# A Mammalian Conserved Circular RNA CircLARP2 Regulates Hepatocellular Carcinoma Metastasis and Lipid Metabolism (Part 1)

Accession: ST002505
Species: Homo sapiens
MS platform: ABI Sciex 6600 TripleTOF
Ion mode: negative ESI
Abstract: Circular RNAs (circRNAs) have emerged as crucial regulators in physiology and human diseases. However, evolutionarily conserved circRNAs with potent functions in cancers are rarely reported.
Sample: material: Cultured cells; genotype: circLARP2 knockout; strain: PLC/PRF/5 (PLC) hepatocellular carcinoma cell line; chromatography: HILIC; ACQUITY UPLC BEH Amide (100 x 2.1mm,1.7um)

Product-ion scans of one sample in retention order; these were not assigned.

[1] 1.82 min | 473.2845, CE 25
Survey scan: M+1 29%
tall (over 33%): 473.2844 | short (up to 8%): 144.9666 215.2539 263.9757

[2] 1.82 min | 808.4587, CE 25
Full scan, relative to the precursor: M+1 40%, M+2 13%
tall (over 33%): 255.2342 301.9500 311.1640 749.3853 808.4590 | medium (8 to 33%): 84.0274 126.9366 130.1448 174.9559 235.1467 387.7457 501.0724

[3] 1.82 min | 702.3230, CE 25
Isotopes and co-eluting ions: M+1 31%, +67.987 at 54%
tall (over 33%): 112.9850 | medium (8 to 33%): 213.9206 | short (up to 8%): 180.9718 213.8997 216.7597 273.9659

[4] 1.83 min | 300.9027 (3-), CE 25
tall (over 33%): 164.9271 | medium (8 to 33%): 174.9560 232.9156 | short (up to 8%): 136.9304 186.9389 214.2905 214.3103 217.0732 255.2337

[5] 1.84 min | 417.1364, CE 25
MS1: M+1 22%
tall (over 33%): 417.1365 | short (up to 8%): 213.7925 280.9190 302.9377 373.1455

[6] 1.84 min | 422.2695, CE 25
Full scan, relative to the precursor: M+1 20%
tall (over 33%): 422.2689 | medium (8 to 33%): 196.0385 | short (up to 8%): 78.9582 227.8618 290.2634

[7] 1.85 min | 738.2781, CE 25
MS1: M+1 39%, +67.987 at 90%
tall (over 33%): 174.9560 | medium (8 to 33%): 242.9449 | short (up to 8%): 146.9607 183.7930 288.8553 532.1761

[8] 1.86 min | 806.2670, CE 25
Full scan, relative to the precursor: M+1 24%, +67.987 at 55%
tall (over 33%): 174.9559 242.9438 | short (up to 8%): 86.9725 134.8349 363.7352 419.9337 521.1923

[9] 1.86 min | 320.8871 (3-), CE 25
tall (over 33%): 174.9559 | medium (8 to 33%): 146.9612 214.4942 | short (up to 8%): 146.9380 190.9283 264.8971

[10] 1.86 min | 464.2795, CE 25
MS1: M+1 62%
tall (over 33%): 267.2335 464.2817 | medium (8 to 33%): 112.0834 174.9554 180.1262 212.8987 216.2735 276.0839

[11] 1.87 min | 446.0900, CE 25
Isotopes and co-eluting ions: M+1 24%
tall (over 33%): 401.0925 | medium (8 to 33%): 174.9569 214.0842 242.9461 301.9491 357.1031 373.0999 388.0867 446.0906 | short (up to 8%): 75.0012 214.1041 215.8165

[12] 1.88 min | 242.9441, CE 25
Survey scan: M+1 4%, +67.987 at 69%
tall (over 33%): 174.9560 | medium (8 to 33%): 146.9608

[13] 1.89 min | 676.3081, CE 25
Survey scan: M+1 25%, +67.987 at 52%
tall (over 33%): 112.9850 | medium (8 to 33%): 180.9732

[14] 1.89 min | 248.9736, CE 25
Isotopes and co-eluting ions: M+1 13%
tall (over 33%): 112.9849 248.9740 | short (up to 8%): 180.9119 180.9233

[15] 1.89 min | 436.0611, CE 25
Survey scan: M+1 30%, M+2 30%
tall (over 33%): 391.0638 | medium (8 to 33%): 301.9483 436.0615 | short (up to 8%): 167.8865 217.9097

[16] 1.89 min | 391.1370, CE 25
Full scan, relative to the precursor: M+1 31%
tall (over 33%): 391.1383 | medium (8 to 33%): 174.9565 213.9546 255.2343 | short (up to 8%): 83.8944 213.9753 301.9060

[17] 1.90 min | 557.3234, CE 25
tall (over 33%): 81.9564 246.9695 282.2534 284.9277 301.9484 332.2682 483.3591 507.3349

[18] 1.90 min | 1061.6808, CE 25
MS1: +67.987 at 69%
tall (over 33%): 255.2335 281.2491 480.3103 506.3254 | medium (8 to 33%): 89.0548 135.1580 287.9783 301.3005

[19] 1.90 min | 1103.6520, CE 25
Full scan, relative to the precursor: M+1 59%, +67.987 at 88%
tall (over 33%): 112.9849 | medium (8 to 33%): 83.9817 217.0809 810.3799

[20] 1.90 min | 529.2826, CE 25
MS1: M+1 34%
tall (over 33%): 214.0495 332.2699 | medium (8 to 33%): 85.0824 245.8718 253.9808 267.8723 330.9160

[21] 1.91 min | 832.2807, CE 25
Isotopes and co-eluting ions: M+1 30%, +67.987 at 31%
tall (over 33%): 174.9560 242.9438 | medium (8 to 33%): 214.8902 813.4011 | short (up to 8%): 115.1265 145.0106 146.9603 437.4529 502.1643

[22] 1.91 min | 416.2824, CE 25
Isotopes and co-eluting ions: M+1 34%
tall (over 33%): 172.0760 213.1386 280.9208 369.0215 406.8026

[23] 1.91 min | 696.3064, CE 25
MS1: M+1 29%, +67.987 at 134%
tall (over 33%): 174.9559 | medium (8 to 33%): 146.9608

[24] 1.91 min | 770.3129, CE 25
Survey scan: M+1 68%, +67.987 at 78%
tall (over 33%): 112.9850 | medium (8 to 33%): 180.9724 | short (up to 8%): 218.8216 248.9637 405.4781 482.3123 602.6056

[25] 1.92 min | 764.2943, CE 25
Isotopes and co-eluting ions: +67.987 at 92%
tall (over 33%): 174.9561 | medium (8 to 33%): 242.9435 | short (up to 8%): 117.8569 146.9607 164.9486 254.1191 266.7476 423.7452

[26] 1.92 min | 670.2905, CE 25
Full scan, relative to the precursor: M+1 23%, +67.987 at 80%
tall (over 33%): 174.9560 | medium (8 to 33%): 146.9606 | short (up to 8%): 79.9282 216.2136 291.1620 301.8904 337.6613 608.5629

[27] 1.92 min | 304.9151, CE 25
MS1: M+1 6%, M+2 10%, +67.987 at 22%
tall (over 33%): 174.9559 | medium (8 to 33%): 146.9607

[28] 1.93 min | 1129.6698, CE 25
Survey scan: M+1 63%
tall (over 33%): 112.9848 | medium (8 to 33%): 110.0150 201.8873 269.7696 597.4800 1087.8492

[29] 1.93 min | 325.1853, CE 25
tall (over 33%): 325.1842 | medium (8 to 33%): 174.9562 189.0085 215.2475

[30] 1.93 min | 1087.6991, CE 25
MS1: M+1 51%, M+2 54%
tall (over 33%): 281.2484 506.3269 | medium (8 to 33%): 506.2460 566.3485 | short (up to 8%): 224.8848 357.9686

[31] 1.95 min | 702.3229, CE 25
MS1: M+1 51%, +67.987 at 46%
tall (over 33%): 112.9849 | medium (8 to 33%): 180.9725

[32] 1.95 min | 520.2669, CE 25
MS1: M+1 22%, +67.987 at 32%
tall (over 33%): 255.2336 452.2807 | medium (8 to 33%): 196.0380 | short (up to 8%): 112.9850

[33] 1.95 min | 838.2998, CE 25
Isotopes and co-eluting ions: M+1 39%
tall (over 33%): 112.9850 180.9725 | medium (8 to 33%): 78.9139 114.9269 248.9050 248.9616 262.2400 781.9146

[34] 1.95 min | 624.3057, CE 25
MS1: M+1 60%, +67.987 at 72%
tall (over 33%): 102.9559 | medium (8 to 33%): 85.9177 117.0185 213.9157 213.9398 237.8315

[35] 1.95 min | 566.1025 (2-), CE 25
tall (over 33%): 281.2495 506.3270 | short (up to 8%): 224.0696

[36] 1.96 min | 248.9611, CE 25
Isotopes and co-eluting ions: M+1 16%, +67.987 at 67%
tall (over 33%): 112.9849 | medium (8 to 33%): 180.9122 | short (up to 8%): 180.9237

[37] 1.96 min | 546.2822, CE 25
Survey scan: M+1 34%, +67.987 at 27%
tall (over 33%): 281.2495 | medium (8 to 33%): 478.2951

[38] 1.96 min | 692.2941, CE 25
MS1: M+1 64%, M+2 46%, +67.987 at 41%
tall (over 33%): 102.9559 112.9851 | medium (8 to 33%): 182.8423 203.0393 247.1864 470.1222 505.0515

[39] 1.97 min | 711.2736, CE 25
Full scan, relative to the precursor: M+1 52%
tall (over 33%): 213.8394 342.0043 651.2511 | medium (8 to 33%): 99.0682 109.0008 269.9746 288.9632 299.8137 562.2634

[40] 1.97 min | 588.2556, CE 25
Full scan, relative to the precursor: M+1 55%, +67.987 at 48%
tall (over 33%): 255.2341 452.2801 | medium (8 to 33%): 84.1060 112.9851 196.0363 391.7205 531.8289

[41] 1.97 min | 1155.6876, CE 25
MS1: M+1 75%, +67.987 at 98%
tall (over 33%): 112.9850 | medium (8 to 33%): 92.0739 270.9234 301.8780 311.0230 331.0163 359.6913 506.3331 670.1805

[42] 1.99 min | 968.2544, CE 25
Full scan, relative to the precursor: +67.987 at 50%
tall (over 33%): 174.9555 242.9444 | medium (8 to 33%): 148.0636 287.0432 310.9334 324.6617 938.8601

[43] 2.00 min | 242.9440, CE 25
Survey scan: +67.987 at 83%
tall (over 33%): 174.9559 | medium (8 to 33%): 146.9608

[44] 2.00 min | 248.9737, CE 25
tall (over 33%): 112.9849 248.9740 | short (up to 8%): 180.9120 180.9235

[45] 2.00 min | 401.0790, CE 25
tall (over 33%): 112.9851 215.0889 313.1007 331.1093 357.0904 | medium (8 to 33%): 140.1064 300.9661

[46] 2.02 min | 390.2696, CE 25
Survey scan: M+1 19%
tall (over 33%): 390.2698 | short (up to 8%): 93.0458 174.9561 214.0898

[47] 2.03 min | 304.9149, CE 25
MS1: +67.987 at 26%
tall (over 33%): 174.9558 | medium (8 to 33%): 146.9607

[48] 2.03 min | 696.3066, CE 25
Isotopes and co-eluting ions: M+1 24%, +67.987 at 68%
tall (over 33%): 174.9559 | medium (8 to 33%): 146.9610 | short (up to 8%): 218.1322 354.6642 391.2754 579.2730 622.9340

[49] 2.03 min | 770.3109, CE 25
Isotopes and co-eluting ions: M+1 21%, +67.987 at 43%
tall (over 33%): 112.9849 | medium (8 to 33%): 180.9728 248.9593 301.8951 | short (up to 8%): 342.1402 514.9857 700.5701 734.1415

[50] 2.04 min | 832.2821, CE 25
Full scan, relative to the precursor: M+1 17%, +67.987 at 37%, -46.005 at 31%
tall (over 33%): 174.9561 242.9432 | short (up to 8%): 88.3582 129.4516 207.7077 222.8364

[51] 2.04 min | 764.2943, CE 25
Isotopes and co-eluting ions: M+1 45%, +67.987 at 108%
tall (over 33%): 174.9559 | medium (8 to 33%): 146.9606 | short (up to 8%): 123.8385 209.0729 213.7507 213.7735 242.9447 680.3013

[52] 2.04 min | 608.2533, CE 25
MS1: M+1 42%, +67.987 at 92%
tall (over 33%): 298.0018 562.2473 | medium (8 to 33%): 112.9852 188.9856 196.0383 239.8742 279.9904 401.1772 608.2531 | short (up to 8%): 155.1591

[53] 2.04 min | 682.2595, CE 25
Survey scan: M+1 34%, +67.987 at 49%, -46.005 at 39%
tall (over 33%): 281.2495 478.2956 | medium (8 to 33%): 112.9854 140.9701 143.1217 176.9538 196.0380 301.9474 366.6865 546.2849 622.2988 635.9719

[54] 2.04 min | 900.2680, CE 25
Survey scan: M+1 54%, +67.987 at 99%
tall (over 33%): 174.9561 242.9437 | medium (8 to 33%): 76.0416 148.9206 181.9210 389.7778

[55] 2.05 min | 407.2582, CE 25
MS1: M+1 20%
tall (over 33%): 167.0113 407.2580 | medium (8 to 33%): 110.9846 239.2383 | short (up to 8%): 78.9580 214.1203 375.2309

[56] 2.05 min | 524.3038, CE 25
tall (over 33%): 464.3165 | medium (8 to 33%): 152.9954 224.0697 | short (up to 8%): 437.2697

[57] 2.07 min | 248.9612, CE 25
tall (over 33%): 112.9849 | medium (8 to 33%): 180.9093 | short (up to 8%): 180.9238

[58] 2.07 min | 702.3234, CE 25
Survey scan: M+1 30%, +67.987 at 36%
tall (over 33%): 112.9849 | medium (8 to 33%): 214.0511 214.0721 | short (up to 8%): 180.9735

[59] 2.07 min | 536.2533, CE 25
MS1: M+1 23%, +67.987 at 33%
tall (over 33%): 281.2499 478.2943 | medium (8 to 33%): 196.0370 213.8236 301.9061 536.2457 | short (up to 8%): 115.9264 153.1964 356.8632 405.1992

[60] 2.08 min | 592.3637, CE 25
tall (over 33%): 112.9850 307.2654 532.3452 | medium (8 to 33%): 167.1369 168.2099 174.9559 232.1903 304.9161 320.2245 551.9003 580.7075

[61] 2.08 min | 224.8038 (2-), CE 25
tall (over 33%): 224.8042 | short (up to 8%): 89.0236 126.9046 156.8953 157.0120 180.7859 196.9428 208.1222

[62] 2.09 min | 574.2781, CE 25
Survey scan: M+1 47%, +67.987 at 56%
tall (over 33%): 281.2497 | medium (8 to 33%): 382.2119 506.2924 | short (up to 8%): 421.4962 451.5318 479.3477

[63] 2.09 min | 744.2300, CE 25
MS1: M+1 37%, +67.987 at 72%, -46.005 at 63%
tall (over 33%): 112.9849 562.2490 | medium (8 to 33%): 173.8855 174.9561 200.2361 236.9485 304.9352 325.9982 345.2683 372.9228 387.3022 554.0309 630.2379

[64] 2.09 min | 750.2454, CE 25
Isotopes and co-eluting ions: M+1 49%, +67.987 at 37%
tall (over 33%): 112.9851 301.9059 478.2940 546.2794 | medium (8 to 33%): 480.9644

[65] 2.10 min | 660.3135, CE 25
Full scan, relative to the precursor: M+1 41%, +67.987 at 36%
tall (over 33%): 112.9849 | medium (8 to 33%): 180.9727 320.8872 633.6766 | short (up to 8%): 120.8448 546.2692

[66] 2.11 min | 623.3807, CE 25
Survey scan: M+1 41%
tall (over 33%): 102.8971 217.8443 237.8479 408.3466 463.4740 528.3387 577.2209

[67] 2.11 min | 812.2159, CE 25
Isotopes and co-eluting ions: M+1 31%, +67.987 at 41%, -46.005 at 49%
tall (over 33%): 168.0699 174.9561 301.9485 304.9345 336.7283 372.9267 431.4183 562.2420 630.2369 801.3037

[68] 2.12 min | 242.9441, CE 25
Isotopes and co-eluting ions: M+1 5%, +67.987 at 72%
tall (over 33%): 174.9559 | medium (8 to 33%): 146.9607

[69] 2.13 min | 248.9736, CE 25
tall (over 33%): 112.9849 248.9740 | medium (8 to 33%): 180.9120 | short (up to 8%): 180.9235

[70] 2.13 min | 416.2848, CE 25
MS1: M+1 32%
tall (over 33%): 416.2853 | medium (8 to 33%): 213.9767 | short (up to 8%): 301.9043 362.8904 404.7685 408.7467

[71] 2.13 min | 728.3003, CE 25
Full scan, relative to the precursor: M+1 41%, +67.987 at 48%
tall (over 33%): 112.9852 213.9367 | medium (8 to 33%): 83.3026 86.2755 251.4747

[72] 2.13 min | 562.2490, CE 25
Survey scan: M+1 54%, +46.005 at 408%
tall (over 33%): 196.0376 562.2487 | medium (8 to 33%): 164.9272 279.9921 281.2492 401.1778 423.9193 426.2599 475.8030 | short (up to 8%): 77.0942 118.1201 183.9513

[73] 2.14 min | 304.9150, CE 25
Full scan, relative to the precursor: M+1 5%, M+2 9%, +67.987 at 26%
tall (over 33%): 174.9559 | medium (8 to 33%): 146.9607

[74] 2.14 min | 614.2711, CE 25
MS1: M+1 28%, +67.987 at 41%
tall (over 33%): 281.2487 478.2962 546.2811 | medium (8 to 33%): 112.9844 152.9949 191.2067 196.0373 214.0321 214.0520 374.9368 517.6221
